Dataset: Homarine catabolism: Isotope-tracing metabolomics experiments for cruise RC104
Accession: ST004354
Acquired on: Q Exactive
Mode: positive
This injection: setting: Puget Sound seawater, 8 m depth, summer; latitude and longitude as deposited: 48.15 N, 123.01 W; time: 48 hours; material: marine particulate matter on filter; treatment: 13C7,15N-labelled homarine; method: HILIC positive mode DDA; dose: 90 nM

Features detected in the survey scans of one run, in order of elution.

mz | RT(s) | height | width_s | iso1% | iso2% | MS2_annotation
106.087 | 455 | 1.3e5 | 37 | - | - |
119.083 | 461 | 3.1e5 | 9 | - | - |
118.062 | 461 | 7.0e4 | 10 | - | - |
189.123 | 463 | 8.0e4 | 25 | - | - |
179.005 | 464 | 2.1e5 | 18 | - | - | Arsenobetaine, C5H11AsO2 [M+H]+
118.065 | 466 | 3.6e5 | 21 | - | - |
118.110 | 466 | 1.1e5 | 7 | - | - |
124.041 | 466 | 9.5e4 | 17 | - | - |
62.061 | 467 | 2.2e5 | 65 | - | - |
190.089 | 467 | 1.4e5 | 19 | - | - |
118.109 | 468 | 1.4e5 | 5 | - | - |
118.154 | 468 | 1.2e5 | 12 | - | - |
119.083 | 469 | 9.4e5 | 8 | - | - |
174.112 | 469 | 3.5e5 | 23 | 10 | - | C8H16NO3+
118.154 | 469 | 2.1e5 | 5 | - | - |
118.418 | 469 | 1.8e5 | 11 | - | - |
118.019 | 469 | 1.8e5 | 8 | - | - |
118.071 | 469 | 7.9e4 | 20 | - | - |
118.109 | 472 | 2.0e5 | 16 | - | - |
118.062 | 472 | 1.2e5 | 10 | - | - |
176.139 | 473 | 8.8e5 | 16 | 9 | - | C7H18N3O2+
204.123 | 473 | 3.8e5 | 22 | - | - | C9H18NO4+
64.016 | 473 | 1.7e5 | 102 | - | - |
140.068 | 473 | 1.3e5 | 13 | - | - |
118.086 | 474 | 2.1e8 | 19 | 6 | - |
141.066 | 474 | 1.7e6 | 19 | 7 | - |
119.083 | 474 | 1.0e6 | 11 | 8 | - |
117.755 | 474 | 3.6e5 | 15 | - | - |
118.419 | 474 | 3.5e5 | 16 | - | - |
152.056 | 474 | 2.1e5 | 8 | - | - |
235.165 | 474 | 1.8e5 | 12 | - | - | C10H23N2O4+
155.054 | 476 | 1.6e5 | 14 | - | - |
118.018 | 476 | 1.4e5 | 13 | - | - |
133.032 | 476 | 1.3e5 | 19 | - | - |
118.111 | 476 | 9.7e4 | 10 | - | - |
151.035 | 478 | 7.0e4 | 82 | - | - |
150.058 | 480 | 5.6e5 | 18 | 8 | - | Methionine, C5H11NO2S [M+H]+
242.150 | 480 | 3.5e5 | 21 | - | - | C11H20N3O3+
183.076 | 480 | 1.9e5 | 19 | 16 | - | C8H11N2O3+
133.072 | 480 | 1.5e5 | 18 | - | - |
170.970 | 480 | 1.0e5 | 28 | - | - |
268.104 | 482 | 1.7e5 | 19 | - | - |
203.139 | 483 | 1.3e5 | 17 | - | - |
198.076 | 484 | 5.3e6 | 17 | 9 | 1 | C9H12NO4+
152.057 | 484 | 4.1e5 | 17 | 9 | - |
190.107 | 484 | 2.8e5 | 64 | 8 | - | C8H16NO4+
100.076 | 484 | 1.4e5 | 138 | - | - |
141.031 | 484 | 9.4e4 | 17 | - | - |
166.107 | 484 | 8.4e4 | 19 | - | - |
256.129 | 485 | 1.0e5 | 19 | 14 | - | C11H18N3O4+
119.060 | 487 | 7.7e4 | 20 | - | - |
96.045 | 487 | 7.1e4 | 21 | - | - |
206.096 | 488 | 1.5e5 | 17 | - | - |
124.041 | 488 | 1.2e5 | 24 | - | - |
164.056 | 489 | 9.1e4 | 24 | - | - |
307.043 | 489 | 7.2e4 | 16 | 21 | - | C10H12KN4O5+
137.046 | 491 | 1.2e6 | 17 | 12 | 4 |
269.088 | 491 | 3.4e5 | 17 | 16 | 5 | C10H13N4O5+
176.092 | 491 | 1.1e5 | 19 | - | - |
314.145 | 492 | 1.9e5 | 17 | 18 | - |
291.070 | 492 | 1.5e5 | 18 | 19 | - |
160.097 | 495 | 1.3e6 | 19 | 8 | - | C7H14NO3+
218.138 | 495 | 2.1e5 | 18 | 14 | - | C10H20NO4+
205.097 | 500 | 1.1e5 | 22 | - | - | C11H13N2O2+
138.055 | 504 | 3.0e7 | 18 | 8 | - |
94.066 | 506 | 1.6e5 | 22 | 7 | - |
139.052 | 506 | 1.2e5 | 19 | - | - |
512.223 | 506 | 9.4e4 | 24 | 29 | - |
89.108 | 506 | 8.6e4 | 134 | - | - |
188.070 | 506 | 8.2e4 | 26 | - | - |
122.006 | 507 | 7.7e4 | 30 | - | - |
347.144 | 510 | 2.1e5 | 19 | 14 | - | C14H23N2O8+
124.041 | 510 | 1.7e5 | 26 | - | - |
176.128 | 510 | 1.3e5 | 18 | - | - |
301.139 | 511 | 4.9e5 | 21 | 14 | - | C13H21N2O6+
175.108 | 511 | 1.6e5 | 24 | - | - |
244.092 | 512 | 2.5e5 | 21 | - | - |
112.051 | 514 | 4.5e5 | 20 | 6 | - |
174.112 | 514 | 4.4e5 | 28 | 9 | 4 | C8H16NO3+
118.065 | 514 | 4.0e5 | 33 | - | - |
178.107 | 515 | 7.3e6 | 22 | 7 | 1 | C7H16NO4+
139.050 | 515 | 3.9e5 | 18 | 7 | - |
128.071 | 515 | 1.7e5 | 22 | 9 | - | C6H10NO2+
317.134 | 516 | 7.1e4 | 21 | - | - | C13H21N2O7+
148.097 | 519 | 3.4e6 | 30 | 6 | - | C6H14NO3+
143.081 | 520 | 2.4e7 | 18 | 7 | - |
97.076 | 520 | 1.2e6 | 18 | 5 | - |
102.092 | 520 | 1.0e5 | 22 | - | - |
144.078 | 521 | 1.8e5 | 17 | 8 | - |
170.117 | 523 | 7.3e4 | 25 | - | - |
118.065 | 524 | 4.6e5 | 25 | - | - |
158.154 | 524 | 1.8e5 | 44 | 13 | - |
162.112 | 525 | 4.2e6 | 18 | 7 | 1 | C7H16NO3+
221.084 | 525 | 1.4e5 | 18 | 13 | - |
176.092 | 525 | 1.1e5 | 19 | 10 | - |
87.092 | 527 | 5.8e5 | 254 | - | - |
118.086 | 528 | 6.3e6 | 5 | 6 | - |
146.075 | 528 | 1.5e6 | 5 | - | - |
145.072 | 528 | 3.8e5 | 8 | - | - |
137.046 | 528 | 7.3e4 | 5 | - | - |
144.102 | 529 | 1.6e5 | 18 | 9 | - |
194.117 | 529 | 7.2e4 | 137 | 18 | - |
227.980 | 531 | 1.6e5 | 51 | - | - |
174.038 | 531 | 8.7e4 | 14 | - | - |
168.069 | 532 | 3.6e5 | 15 | 6 | 4 |
236.149 | 533 | 6.8e6 | 17 | 12 | 1 |
152.056 | 533 | 3.1e6 | 18 | 7 | 1 | C5H6N5O+
146.117 | 533 | 9.5e5 | 17 | 7 | - | C7H16NO2+
197.114 | 533 | 1.4e5 | 17 | - | - |
237.146 | 533 | 1.0e5 | 17 | - | - |
153.054 | 533 | 1.0e5 | 17 | - | - |
155.010 | 534 | 1.8e5 | 18 | - | - |
121.032 | 537 | 1.1e7 | 17 | 0 | 5 | C4H9O2S+
122.035 | 537 | 4.5e5 | 16 | 9 | 4 |
146.075 | 537 | 4.2e5 | 5 | - | - |
119.090 | 537 | 1.4e5 | 7 | - | - |
145.072 | 537 | 1.0e5 | 9 | - | - |
165.058 | 539 | 4.2e5 | 17 | 7 | 7 |
180.102 | 542 | 3.7e5 | 16 | 10 | - |
189.123 | 542 | 2.6e5 | 17 | 10 | - | C8H17N2O3+
160.097 | 544 | 3.1e6 | 19 | 7 | 1 |
171.049 | 544 | 7.7e4 | 56 | - | - |
166.086 | 545 | 5.0e5 | 16 | 10 | - |
130.086 | 548 | 1.1e5 | 56 | 7 | - | C6H12NO2+
173.047 | 548 | 8.0e4 | 58 | - | - |
228.134 | 548 | 7.0e4 | 18 | - | - |
225.982 | 553 | 1.5e5 | 51 | 14 | - |
198.124 | 553 | 8.3e4 | 23 | - | - |
158.117 | 554 | 4.5e5 | 30 | - | - |
166.064 | 554 | 2.7e5 | 58 | - | - |
180.044 | 555 | 1.2e5 | 93 | - | - |
146.081 | 558 | 1.9e5 | 21 | 8 | - |
141.051 | 560 | 3.9e5 | 70 | 5 | 15 |
155.081 | 561 | 1.2e7 | 16 | 8 | - | C7H11N2O2+
164.067 | 561 | 2.3e6 | 86 | 6 | 13 |
139.018 | 561 | 6.7e5 | 97 | - | - |
165.068 | 561 | 2.9e5 | 75 | 9 | - |
156.078 | 561 | 8.3e4 | 16 | - | - |
138.055 | 562 | 3.1e5 | 5 | - | - |
146.075 | 562 | 2.7e5 | 5 | - | - |
145.072 | 562 | 6.9e4 | 8 | - | - |
124.041 | 564 | 2.6e5 | 55 | - | - |
97.992 | 565 | 1.9e5 | 96 | - | - |
146.117 | 567 | 6.2e5 | 17 | 7 | - | C7H16NO2+
106.087 | 570 | 9.0e5 | 21 | 5 | - | C4H11NO2 [M+H]+
116.071 | 572 | 1.1e7 | 18 | 0 | - |
70.066 | 572 | 7.8e5 | 21 | 4 | - |
117.074 | 572 | 6.2e5 | 17 | 4 | - |
117.068 | 572 | 7.9e4 | 12 | 11 | - |
284.099 | 574 | 1.8e5 | 17 | 14 | 3 |
146.092 | 578 | 8.5e4 | 16 | - | - |
198.089 | 579 | 2.0e5 | 16 | 6 | - |
138.055 | 579 | 1.1e5 | 7 | - | - |
146.075 | 580 | 9.5e4 | 4 | - | - |
124.041 | 582 | 1.6e5 | 22 | - | - |
144.102 | 583 | 3.4e6 | 16 | 7 | 1 | C7H14NO2+
152.070 | 583 | 5.4e5 | 16 | 8 | - |
172.037 | 584 | 7.6e4 | 43 | - | - |
303.155 | 584 | 7.2e4 | 19 | 15 | - |
134.081 | 586 | 1.1e6 | 35 | 5 | - | C5H12NO3+
122.096 | 586 | 6.2e5 | 55 | - | - |
155.010 | 587 | 2.5e5 | 48 | 4 | - |
246.097 | 587 | 1.3e5 | 52 | 13 | - | C10H16NO6+
98.984 | 587 | 1.0e5 | 47 | - | - |
142.086 | 590 | 4.8e5 | 17 | 8 | - |
174.149 | 590 | 3.9e5 | 18 | 11 | - |
143.081 | 595 | 1.9e6 | 21 | 6 | 1 |
166.086 | 595 | 4.9e5 | 16 | 10 | - |
759.013 | 595 | 8.9e4 | 39 | - | - |
132.102 | 596 | 4.5e7 | 17 | 0 | - | C6H14NO2+
133.105 | 596 | 3.2e6 | 16 | 4 | - |
136.075 | 596 | 6.8e4 | 29 | - | - |
757.016 | 598 | 1.0e5 | 33 | - | - |
145.061 | 598 | 9.1e4 | 25 | - | - |
182.033 | 599 | 3.5e5 | 37 | - | - |
160.097 | 600 | 1.5e6 | 16 | 8 | 1 | C7H14NO3+
137.051 | 600 | 2.2e5 | 6 | - | - |
148.097 | 600 | 1.7e5 | 18 | - | - |
755.019 | 600 | 8.7e4 | 38 | - | - |
173.092 | 600 | 8.0e4 | 17 | - | - |
141.000 | 601 | 7.0e4 | 155 | - | - |
96.081 | 601 | 6.8e4 | 133 | - | - |
190.144 | 604 | 7.5e4 | 17 | - | - |
148.042 | 605 | 2.2e5 | 14 | - | - |
135.018 | 609 | 1.9e5 | 8 | - | - |
134.964 | 610 | 8.3e4 | 10 | - | - |
73.029 | 611 | 1.1e5 | 16 | - | - |
135.023 | 611 | 7.4e4 | 15 | - | - |
63.027 | 612 | 4.9e5 | 16 | - | - |
88.064 | 612 | 1.1e5 | 35 | - | - |
114.055 | 612 | 1.1e5 | 14 | - | - |
174.112 | 612 | 1.0e5 | 20 | - | - |
135.453 | 612 | 8.9e4 | 16 | - | - |
135.047 | 613 | 2.1e8 | 18 | 6 | 5 |
136.047 | 613 | 1.7e6 | 18 | - | - |
182.081 | 613 | 3.7e5 | 41 | - | - |
135.454 | 613 | 2.8e5 | 15 | - | - |
61.011 | 613 | 7.2e4 | 14 | - | - |
134.642 | 614 | 3.3e5 | 12 | - | - |
94.546 | 614 | 1.4e5 | 53 | - | - |
